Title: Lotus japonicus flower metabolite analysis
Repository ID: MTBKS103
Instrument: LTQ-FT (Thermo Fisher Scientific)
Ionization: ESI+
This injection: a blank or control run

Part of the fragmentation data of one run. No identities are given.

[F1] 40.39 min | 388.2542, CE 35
pic 371.2059 intensité 100
pic 372.2753 intensité 14

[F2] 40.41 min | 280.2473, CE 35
pic 149.1004 intensité 39
pic 150.1613 intensité 2
pic 167.1175 intensité 9
pic 193.1560 intensité 2
pic 201.2308 intensité 10
pic 204.8212 intensité 100
pic 205.8945 intensité 7
pic 221.0513 intensité 3
pic 233.1713 intensité 16
pic 234.0995 intensité 12
pic 235.0912 intensité 28
pic 237.9767 intensité 4
pic 239.1163 intensité 4
pic 239.9401 intensité 4
pic 249.0238 intensité 12
pic 261.1172 intensité 4
pic 263.1161 intensité 7
pic 265.1722 intensité 5

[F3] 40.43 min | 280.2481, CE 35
pic 149.1070 intensité 27
pic 167.0182 intensité 10
pic 193.1622 intensité 2
pic 201.1993 intensité 8
pic 204.8534 intensité 100
pic 206.0332 intensité 5
pic 220.9541 intensité 4
pic 233.0488 intensité 14
pic 234.2245 intensité 13
pic 235.0654 intensité 16
pic 236.1732 intensité 2
pic 238.0713 intensité 2
pic 239.1853 intensité 4
pic 240.0829 intensité 4
pic 249.1682 intensité 8
pic 261.2036 intensité 4
pic 262.9004 intensité 10
pic 265.0560 intensité 2

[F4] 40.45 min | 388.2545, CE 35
pic 371.2595 intensité 100
pic 372.3357 intensité 14

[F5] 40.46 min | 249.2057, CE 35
pic 101.0991 intensité 7
pic 115.0143 intensité 31
pic 115.9500 intensité 3
pic 117.0817 intensité 12
pic 173.0332 intensité 100
pic 174.1136 intensité 11
pic 175.1633 intensité 6
pic 231.0589 intensité 6

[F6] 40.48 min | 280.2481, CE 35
pic 149.1226 intensité 49
pic 164.8127 intensité 3
pic 166.9639 intensité 12
pic 201.0210 intensité 6
pic 204.2517 intensité 4
pic 204.9095 intensité 100
pic 206.0653 intensité 16
pic 221.0625 intensité 5
pic 233.0583 intensité 26
pic 234.1330 intensité 21
pic 235.0804 intensité 38
pic 236.1629 intensité 4
pic 240.0673 intensité 9
pic 249.0605 intensité 19
pic 261.2604 intensité 6
pic 262.8786 intensité 15
pic 265.1380 intensité 4
pic 266.2957 intensité 3

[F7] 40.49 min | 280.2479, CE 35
pic 149.1126 intensité 34
pic 167.0178 intensité 6
pic 201.0897 intensité 13
pic 204.8446 intensité 100
pic 205.8639 intensité 6
pic 219.1805 intensité 3
pic 233.0689 intensité 20
pic 234.0989 intensité 15
pic 235.0193 intensité 21
pic 236.2513 intensité 4
pic 237.9402 intensité 6
pic 245.3103 intensité 2
pic 249.2808 intensité 7
pic 253.1020 intensité 4
pic 261.2721 intensité 6
pic 262.0880 intensité 3
pic 263.0617 intensité 6
pic 265.1656 intensité 4

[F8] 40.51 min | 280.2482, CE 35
pic 149.1423 intensité 29
pic 167.0544 intensité 7
pic 201.0849 intensité 11
pic 204.8915 intensité 100
pic 206.0966 intensité 6
pic 221.0643 intensité 6
pic 223.1820 intensité 3
pic 233.1365 intensité 21
pic 234.1630 intensité 11
pic 235.0634 intensité 21
pic 238.0960 intensité 3
pic 239.0301 intensité 4
pic 240.1111 intensité 3
pic 249.1969 intensité 12
pic 251.1290 intensité 2
pic 261.2984 intensité 4
pic 263.0577 intensité 6
pic 264.9770 intensité 5

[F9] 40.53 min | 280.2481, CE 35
pic 149.0851 intensité 33
pic 167.0656 intensité 4
pic 201.0612 intensité 10
pic 204.2397 intensité 13
pic 204.9026 intensité 100
pic 205.7821 intensité 5
pic 223.1428 intensité 2
pic 233.0175 intensité 17
pic 233.9805 intensité 12
pic 235.1265 intensité 22
pic 236.1292 intensité 2
pic 238.0145 intensité 5
pic 249.0248 intensité 13
pic 252.8551 intensité 3
pic 263.0072 intensité 6
pic 264.1248 intensité 3
pic 265.1293 intensité 6

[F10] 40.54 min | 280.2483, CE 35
pic 149.0990 intensité 29
pic 167.1725 intensité 10
pic 193.2047 intensité 2
pic 201.1258 intensité 9
pic 204.8752 intensité 100
pic 205.8630 intensité 5
pic 233.0081 intensité 16
pic 234.1588 intensité 10
pic 235.1120 intensité 16
pic 238.0066 intensité 4
pic 239.0629 intensité 2
pic 249.2184 intensité 7
pic 260.8616 intensité 3
pic 261.8153 intensité 4
pic 263.1327 intensité 4
pic 265.0364 intensité 6

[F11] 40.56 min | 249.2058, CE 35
pic 101.0483 intensité 5
pic 115.0072 intensité 30
pic 116.0368 intensité 2
pic 117.0572 intensité 12
pic 173.0361 intensité 100
pic 174.0412 intensité 9
pic 175.0111 intensité 7
pic 231.0567 intensité 4

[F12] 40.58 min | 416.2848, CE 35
pic 133.1718 intensité 2
pic 177.0889 intensité 3
pic 371.1938 intensité 100
pic 372.3131 intensité 16

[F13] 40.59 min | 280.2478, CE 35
pic 149.1230 intensité 34
pic 167.0702 intensité 10
pic 201.1243 intensité 12
pic 205.0234 intensité 100
pic 206.0067 intensité 5
pic 220.9918 intensité 4
pic 233.0581 intensité 19
pic 234.0525 intensité 16
pic 235.1815 intensité 24
pic 237.9255 intensité 5
pic 239.1026 intensité 5
pic 240.1698 intensité 4
pic 249.1384 intensité 8
pic 261.1889 intensité 6
pic 262.0865 intensité 3
pic 262.9947 intensité 8
pic 264.1067 intensité 3
pic 265.1207 intensité 6

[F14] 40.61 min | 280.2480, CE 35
pic 149.1273 intensité 33
pic 167.0263 intensité 9
pic 193.1757 intensité 5
pic 201.0293 intensité 10
pic 204.8503 intensité 100
pic 211.0559 intensité 2
pic 221.0419 intensité 3
pic 233.1409 intensité 18
pic 234.1133 intensité 15
pic 235.0423 intensité 26
pic 237.1575 intensité 3
pic 238.0091 intensité 3
pic 239.2513 intensité 3
pic 249.1944 intensité 11
pic 253.0717 intensité 2
pic 260.7699 intensité 3
pic 263.1375 intensité 9
pic 265.1520 intensité 4

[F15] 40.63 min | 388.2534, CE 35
pic 371.2089 intensité 100
pic 372.2719 intensité 14

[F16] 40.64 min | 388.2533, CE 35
pic 371.1851 intensité 100
pic 372.1270 intensité 12

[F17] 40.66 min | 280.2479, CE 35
pic 149.1189 intensité 36
pic 167.1013 intensité 7
pic 201.1518 intensité 10
pic 204.9030 intensité 100
pic 205.9446 intensité 4
pic 220.7938 intensité 2
pic 233.0189 intensité 16
pic 234.1372 intensité 13
pic 235.1028 intensité 16
pic 236.1023 intensité 3
pic 237.1674 intensité 4
pic 238.9188 intensité 3
pic 240.0006 intensité 2
pic 249.1006 intensité 10
pic 261.0018 intensité 6
pic 262.1751 intensité 3
pic 263.0691 intensité 6
pic 265.0836 intensité 6

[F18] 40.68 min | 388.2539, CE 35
pic 371.1840 intensité 100
pic 372.2612 intensité 15

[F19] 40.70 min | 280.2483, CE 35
pic 149.1319 intensité 39
pic 167.0161 intensité 8
pic 201.0520 intensité 9
pic 204.8761 intensité 100
pic 206.0525 intensité 5
pic 233.0448 intensité 16
pic 234.0112 intensité 13
pic 235.0880 intensité 19
pic 236.2070 intensité 3
pic 238.0492 intensité 5
pic 239.0264 intensité 5
pic 249.1411 intensité 12
pic 252.7794 intensité 4
pic 261.1694 intensité 3
pic 263.1381 intensité 4
pic 264.1628 intensité 3
pic 265.1708 intensité 4

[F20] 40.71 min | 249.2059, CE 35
pic 101.0684 intensité 5
pic 115.0748 intensité 27
pic 173.0415 intensité 100
pic 174.1775 intensité 8
pic 175.0658 intensité 6
pic 231.1943 intensité 4

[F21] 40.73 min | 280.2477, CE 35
pic 149.0644 intensité 33
pic 167.0887 intensité 7
pic 193.1231 intensité 4
pic 201.1383 intensité 10
pic 204.2204 intensité 4
pic 204.8708 intensité 100
pic 205.9035 intensité 5
pic 220.8340 intensité 5
pic 222.8996 intensité 3
pic 233.1373 intensité 17
pic 234.0830 intensité 14
pic 235.0949 intensité 17
pic 236.0569 intensité 2
pic 238.2650 intensité 3
pic 249.0418 intensité 10
pic 261.1463 intensité 4
pic 263.0187 intensité 6
pic 265.0554 intensité 8

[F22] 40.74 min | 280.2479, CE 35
pic 148.9680 intensité 37
pic 167.1000 intensité 9
pic 201.0186 intensité 9
pic 204.8088 intensité 100
pic 205.8831 intensité 6
pic 220.9586 intensité 5
pic 233.0024 intensité 19
pic 234.1960 intensité 14
pic 235.0634 intensité 17
pic 236.2113 intensité 2
pic 237.9889 intensité 2
pic 239.0699 intensité 3
pic 249.2120 intensité 7
pic 263.2734 intensité 5
pic 265.0278 intensité 5

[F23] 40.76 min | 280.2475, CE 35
pic 149.0730 intensité 38
pic 167.0141 intensité 10
pic 201.1689 intensité 6
pic 202.8817 intensité 3
pic 204.8660 intensité 100
pic 206.0007 intensité 10
pic 217.1793 intensité 3
pic 233.0991 intensité 23
pic 234.1104 intensité 11
pic 235.1537 intensité 28
pic 237.1916 intensité 2
pic 238.8883 intensité 3
pic 240.0546 intensité 6
pic 249.2741 intensité 13
pic 252.8346 intensité 2
pic 261.1791 intensité 7
pic 263.0876 intensité 11
pic 265.1445 intensité 5

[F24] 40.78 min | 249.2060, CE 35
pic 101.0388 intensité 6
pic 114.9951 intensité 30
pic 116.0387 intensité 2
pic 117.1561 intensité 12
pic 173.0285 intensité 100
pic 174.0744 intensité 10
pic 175.0076 intensité 7
pic 230.9359 intensité 4

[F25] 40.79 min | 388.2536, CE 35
pic 371.2420 intensité 100
pic 372.3348 intensité 12

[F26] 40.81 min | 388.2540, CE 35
pic 371.2086 intensité 100
pic 372.2653 intensité 13

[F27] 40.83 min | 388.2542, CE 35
pic 371.1839 intensité 100
pic 372.2444 intensité 14

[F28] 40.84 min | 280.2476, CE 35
pic 149.0016 intensité 30
pic 150.0943 intensité 3
pic 166.9320 intensité 8
pic 201.0824 intensité 15
pic 204.8326 intensité 100
pic 206.0493 intensité 5
pic 221.1600 intensité 3
pic 223.0350 intensité 4
pic 233.1270 intensité 18
pic 234.1289 intensité 8
pic 235.0026 intensité 23
pic 239.1618 intensité 3
pic 240.2145 intensité 3
pic 249.1353 intensité 12
pic 250.8923 intensité 3
pic 262.1764 intensité 5
pic 263.1110 intensité 6
pic 265.1581 intensité 8

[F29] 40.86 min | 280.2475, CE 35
pic 148.9906 intensité 32
pic 167.0517 intensité 16
pic 201.1053 intensité 18
pic 202.0117 intensité 4
pic 204.8522 intensité 100
pic 206.0714 intensité 4
pic 219.2572 intensité 3
pic 221.1152 intensité 4
pic 233.0592 intensité 23
pic 234.0866 intensité 14
pic 235.0467 intensité 29
pic 236.0528 intensité 4
pic 243.2762 intensité 3
pic 249.1325 intensité 12
pic 251.1397 intensité 4
pic 261.1490 intensité 7
pic 262.1974 intensité 5
pic 264.9881 intensité 5

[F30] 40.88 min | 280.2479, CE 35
pic 149.0466 intensité 36
pic 167.0367 intensité 11
pic 201.0651 intensité 11
pic 204.8690 intensité 100
pic 205.8792 intensité 7
pic 206.9936 intensité 3
pic 223.0710 intensité 3
pic 233.0563 intensité 22
pic 234.0415 intensité 16
pic 235.0463 intensité 24
pic 237.8603 intensité 4
pic 238.9830 intensité 5
pic 239.9637 intensité 3
pic 249.1411 intensité 11
pic 250.8801 intensité 3
pic 261.9308 intensité 4
pic 263.1131 intensité 9
pic 265.0470 intensité 6

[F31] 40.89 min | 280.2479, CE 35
pic 101.0516 intensité 3
pic 149.0877 intensité 28
pic 167.0255 intensité 7
pic 193.0687 intensité 2
pic 201.1827 intensité 7
pic 204.8450 intensité 100
pic 205.9347 intensité 8
pic 233.1512 intensité 20
pic 234.2051 intensité 13
pic 235.0143 intensité 12
pic 236.9697 intensité 2
pic 238.0630 intensité 4
pic 240.0558 intensité 4
pic 249.0171 intensité 10
pic 261.0989 intensité 7
pic 262.1757 intensité 4
pic 263.1269 intensité 9
pic 265.0702 intensité 4

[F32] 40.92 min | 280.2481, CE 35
pic 149.0578 intensité 36
pic 149.9764 intensité 3
pic 167.1363 intensité 10
pic 201.1524 intensité 7
pic 202.1293 intensité 2
pic 205.0122 intensité 100
pic 206.0258 intensité 2
pic 221.0307 intensité 2
pic 223.0737 intensité 4
pic 233.0935 intensité 14
pic 234.1850 intensité 13
pic 235.2016 intensité 18
pic 238.9211 intensité 3
pic 249.1088 intensité 9
pic 261.0621 intensité 5
pic 261.9978 intensité 3
pic 263.1026 intensité 7
pic 265.0341 intensité 5

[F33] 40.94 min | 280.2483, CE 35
pic 100.9570 intensité 4
pic 149.1438 intensité 32
pic 150.1434 intensité 4
pic 166.9974 intensité 13
pic 201.1452 intensité 7
pic 204.8198 intensité 100
pic 205.8821 intensité 5
pic 221.0715 intensité 4
pic 233.0394 intensité 18
pic 234.0606 intensité 14
pic 235.0931 intensité 23
pic 236.1180 intensité 3
pic 238.1758 intensité 6
pic 240.1154 intensité 3
pic 249.0207 intensité 10
pic 261.1211 intensité 5
pic 262.2687 intensité 4
pic 263.2375 intensité 8

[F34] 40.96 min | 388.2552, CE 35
pic 371.2066 intensité 100
pic 372.1892 intensité 13

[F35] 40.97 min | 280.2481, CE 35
pic 149.0129 intensité 36
pic 167.0104 intensité 6
pic 201.0113 intensité 10
pic 204.8340 intensité 100
pic 206.0915 intensité 6
pic 233.1067 intensité 18
pic 234.0946 intensité 13
pic 235.0940 intensité 28
pic 239.2127 intensité 3
pic 240.1671 intensité 3
pic 243.2159 intensité 2
pic 249.0365 intensité 7
pic 261.0908 intensité 4
pic 262.1590 intensité 4
pic 263.1367 intensité 6
pic 265.0469 intensité 5

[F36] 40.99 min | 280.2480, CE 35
pic 149.0265 intensité 27
pic 167.1635 intensité 5
pic 201.1059 intensité 8
pic 204.8452 intensité 100
pic 205.9186 intensité 8
pic 220.9808 intensité 3
pic 233.0853 intensité 16
pic 234.1975 intensité 11
pic 235.1123 intensité 33
pic 236.0408 intensité 3
pic 238.0468 intensité 3
pic 238.8966 intensité 5
pic 240.0133 intensité 5
pic 249.0040 intensité 10
pic 250.1370 intensité 4
pic 261.3055 intensité 3
pic 263.0196 intensité 9
pic 265.0334 intensité 7

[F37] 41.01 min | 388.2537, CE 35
pic 371.1588 intensité 100
pic 372.1455 intensité 12

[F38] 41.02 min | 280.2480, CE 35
pic 149.1032 intensité 31
pic 167.0281 intensité 9
pic 201.1698 intensité 8
pic 204.8658 intensité 100
pic 205.8679 intensité 7
pic 223.1071 intensité 2
pic 233.0498 intensité 13
pic 234.1295 intensité 16
pic 235.1089 intensité 26
pic 237.0864 intensité 2
pic 238.0247 intensité 3
pic 239.1211 intensité 4
pic 240.0289 intensité 3
pic 249.0883 intensité 11
pic 250.9758 intensité 3
pic 260.9708 intensité 3
pic 263.0013 intensité 6
pic 265.1090 intensité 4

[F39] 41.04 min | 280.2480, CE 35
pic 149.0619 intensité 29
pic 167.0551 intensité 13
pic 201.1435 intensité 11
pic 204.7748 intensité 100
pic 205.8934 intensité 8
pic 207.1932 intensité 3
pic 217.0600 intensité 4
pic 221.0578 intensité 7
pic 233.1190 intensité 25
pic 234.0628 intensité 10
pic 235.0063 intensité 33
pic 239.1287 intensité 2
pic 239.9452 intensité 4
pic 244.9710 intensité 3
pic 249.1084 intensité 11
pic 261.1646 intensité 7
pic 263.1751 intensité 8
pic 265.0924 intensité 7

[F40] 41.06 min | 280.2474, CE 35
pic 149.0784 intensité 29
pic 167.0761 intensité 8
pic 201.1570 intensité 12
pic 204.8942 intensité 100
pic 205.9334 intensité 5
pic 221.1636 intensité 4
pic 223.0096 intensité 3
pic 232.9749 intensité 20
pic 234.0819 intensité 13
pic 235.0818 intensité 14
pic 237.2881 intensité 4
pic 239.0667 intensité 2
pic 240.1245 intensité 4
pic 249.1189 intensité 9
pic 261.1854 intensité 4
pic 262.1256 intensité 4
pic 263.1523 intensité 4
pic 265.1181 intensité 5

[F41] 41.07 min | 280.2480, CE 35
pic 149.1111 intensité 38
pic 167.0912 intensité 8
pic 193.1191 intensité 3
pic 201.0090 intensité 11
pic 204.9042 intensité 100
pic 206.1001 intensité 4
pic 218.9928 intensité 3
pic 233.0341 intensité 17
pic 234.1268 intensité 12
pic 235.1210 intensité 20
pic 239.0379 intensité 3
pic 239.9645 intensité 3
pic 245.0918 intensité 3
pic 249.1590 intensité 11
pic 261.1340 intensité 4
pic 262.2294 intensité 4
pic 262.9695 intensité 3
pic 265.1356 intensité 5

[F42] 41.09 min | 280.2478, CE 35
pic 149.1122 intensité 25
pic 167.0316 intensité 6
pic 201.0382 intensité 10
pic 204.9250 intensité 100
pic 205.9106 intensité 6
pic 209.1471 intensité 3
pic 220.8506 intensité 5
pic 233.0648 intensité 18
pic 234.1111 intensité 15
pic 235.0254 intensité 18
pic 236.0868 intensité 2
pic 238.1300 intensité 4
pic 240.1216 intensité 4
pic 249.1865 intensité 7
pic 261.0536 intensité 3
pic 262.2268 intensité 5
pic 263.1801 intensité 4
pic 264.9093 intensité 6

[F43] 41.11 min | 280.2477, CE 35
pic 149.0635 intensité 36
pic 166.9421 intensité 7
pic 201.1215 intensité 12
pic 203.0658 intensité 4
pic 204.9111 intensité 100
pic 205.9147 intensité 4
pic 221.0402 intensité 6
pic 233.0362 intensité 26
pic 234.1100 intensité 17
pic 235.1371 intensité 21
pic 238.1904 intensité 4
pic 240.0685 intensité 4
pic 243.2630 intensité 3
pic 245.2654 intensité 3
pic 249.1185 intensité 10
pic 261.1477 intensité 5
pic 263.0691 intensité 7
pic 265.1132 intensité 6

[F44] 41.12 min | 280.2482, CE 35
pic 149.0141 intensité 28
pic 167.0977 intensité 11
pic 201.1237 intensité 12
pic 204.8613 intensité 100
pic 206.1227 intensité 5
pic 219.0952 intensité 3
pic 233.0119 intensité 12
pic 234.0499 intensité 15
pic 235.1689 intensité 20
pic 237.0427 intensité 3
pic 238.0367 intensité 2
pic 239.0860 intensité 4
pic 240.0224 intensité 2
pic 249.0981 intensité 9
pic 261.2273 intensité 3
pic 262.2058 intensité 4
pic 263.1121 intensité 3
pic 265.1035 intensité 6

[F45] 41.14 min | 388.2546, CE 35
pic 371.1990 intensité 100
pic 372.2274 intensité 14

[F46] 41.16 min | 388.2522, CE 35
pic 371.1651 intensité 100
pic 372.1496 intensité 11

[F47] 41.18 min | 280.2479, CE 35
pic 149.0513 intensité 40
pic 167.0995 intensité 11
pic 201.0461 intensité 13
pic 204.9080 intensité 100
pic 205.9184 intensité 4
pic 223.0115 intensité 3
pic 233.0741 intensité 18
pic 234.0759 intensité 20
pic 235.1638 intensité 18
pic 236.2281 intensité 3
pic 237.7655 intensité 3
pic 239.0682 intensité 5
pic 239.8720 intensité 3
pic 249.2485 intensité 9
pic 253.0737 intensité 3
pic 261.2677 intensité 3
pic 263.1468 intensité 9
pic 265.1833 intensité 4

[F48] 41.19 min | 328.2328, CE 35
pic 283.1213 intensité 100
pic 284.1235 intensité 13

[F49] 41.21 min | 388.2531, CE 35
pic 371.1965 intensité 100
pic 372.2188 intensité 13

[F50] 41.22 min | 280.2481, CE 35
pic 149.0529 intensité 29
pic 150.0070 intensité 3
pic 167.0193 intensité 8
pic 201.1343 intensité 10
pic 204.8197 intensité 100
pic 205.9565 intensité 3
pic 220.8216 intensité 5
pic 233.0536 intensité 23
pic 234.0008 intensité 13
pic 235.0089 intensité 26
pic 238.0562 intensité 4
pic 238.9690 intensité 4
pic 245.0132 intensité 4
pic 249.1232 intensité 8
pic 261.0232 intensité 3
pic 261.9725 intensité 6
pic 263.0688 intensité 6
pic 265.0974 intensité 6

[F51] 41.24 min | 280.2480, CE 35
pic 149.0787 intensité 33
pic 167.1440 intensité 11
pic 201.1133 intensité 7
pic 204.8951 intensité 100
pic 205.9159 intensité 6
pic 221.0233 intensité 4
pic 223.0572 intensité 2
pic 233.0221 intensité 15
pic 234.0257 intensité 16
pic 235.0604 intensité 17
pic 236.1355 intensité 3
pic 237.9842 intensité 2
pic 240.0832 intensité 2
pic 245.2600 intensité 2
pic 249.0986 intensité 11
pic 261.0176 intensité 5
pic 264.2804 intensité 2
pic 265.2137 intensité 3

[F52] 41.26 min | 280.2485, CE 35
pic 149.0856 intensité 30
pic 150.0438 intensité 4
pic 167.0680 intensité 8
pic 201.1873 intensité 9
pic 204.8864 intensité 100
pic 205.8951 intensité 6
pic 220.9333 intensité 4
pic 232.9552 intensité 17
pic 234.0613 intensité 18
pic 235.0984 intensité 22
pic 238.0336 intensité 4
pic 239.0148 intensité 4
pic 249.1455 intensité 10
pic 250.9306 intensité 3
pic 261.1269 intensité 7
pic 263.1317 intensité 10
pic 265.0450 intensité 6
pic 270.9970 intensité 4

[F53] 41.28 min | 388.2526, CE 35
pic 371.1502 intensité 100
pic 372.2525 intensité 12

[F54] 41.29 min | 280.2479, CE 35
pic 149.1603 intensité 32
pic 166.9899 intensité 6
pic 193.0943 intensité 2
pic 201.1317 intensité 8
pic 204.8662 intensité 100
pic 205.9990 intensité 4
pic 220.8504 intensité 4
pic 232.9493 intensité 16
pic 234.0703 intensité 12
pic 235.1006 intensité 24
pic 238.0143 intensité 4
pic 240.0892 intensité 3
pic 249.1809 intensité 7
pic 257.1072 intensité 2
pic 261.1212 intensité 4
pic 263.1526 intensité 7

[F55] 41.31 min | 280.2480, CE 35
pic 149.1767 intensité 40
pic 166.9955 intensité 10
pic 189.1868 intensité 2
pic 201.1269 intensité 10
pic 204.9212 intensité 100
pic 205.9494 intensité 6
pic 233.0232 intensité 17
pic 234.0924 intensité 11
pic 235.0289 intensité 16
pic 236.1425 intensité 4
pic 238.1079 intensité 5
pic 240.1320 intensité 4
pic 249.0884 intensité 9
pic 252.1550 intensité 3
pic 253.0498 intensité 2
pic 261.1774 intensité 3
pic 263.1975 intensité 8
pic 265.1729 intensité 5

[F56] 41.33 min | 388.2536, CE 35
pic 371.2094 intensité 100
pic 372.2820 intensité 13

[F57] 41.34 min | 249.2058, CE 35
pic 101.1011 intensité 6
pic 114.9955 intensité 33
pic 116.0145 intensité 2
pic 117.0533 intensité 11
pic 173.0124 intensité 100
pic 174.1350 intensité 10
pic 175.0539 intensité 6
pic 230.9575 intensité 5

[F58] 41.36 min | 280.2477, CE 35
pic 149.0008 intensité 27
pic 149.9431 intensité 3
pic 167.1585 intensité 6
pic 201.1765 intensité 7
pic 204.8835 intensité 100
pic 205.9586 intensité 4
pic 220.8582 intensité 3
pic 223.1149 intensité 2
pic 233.1005 intensité 17
pic 234.1140 intensité 14
pic 235.1298 intensité 20
pic 238.9439 intensité 3
pic 240.0248 intensité 7
pic 248.9279 intensité 7
pic 261.0336 intensité 4
pic 262.2420 intensité 3
pic 263.0995 intensité 4
pic 265.1082 intensité 4

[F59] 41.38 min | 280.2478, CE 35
pic 149.0863 intensité 38
pic 150.1622 intensité 2
pic 167.0652 intensité 13
pic 201.1460 intensité 10
pic 204.8937 intensité 100
pic 205.8547 intensité 11
pic 221.0211 intensité 7
pic 233.0933 intensité 17
pic 234.1857 intensité 22
pic 235.0174 intensité 23
pic 239.1949 intensité 8
pic 240.2718 intensité 3
pic 245.2932 intensité 3
pic 249.1611 intensité 10
pic 252.8380 intensité 3
pic 261.0577 intensité 4
pic 263.1659 intensité 11
pic 265.0297 intensité 7

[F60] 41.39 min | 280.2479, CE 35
pic 149.1294 intensité 28
pic 150.0862 intensité 2
pic 167.0566 intensité 11
pic 193.0047 intensité 4
pic 201.1423 intensité 11
pic 204.8542 intensité 100
pic 205.8102 intensité 6
pic 233.1570 intensité 18
pic 234.1186 intensité 14
pic 235.1404 intensité 25
pic 235.9683 intensité 3
pic 237.9877 intensité 4
pic 239.0501 intensité 6
pic 240.0450 intensité 4
pic 249.3110 intensité 10
pic 260.9767 intensité 3
pic 262.1901 intensité 3
pic 263.0515 intensité 9
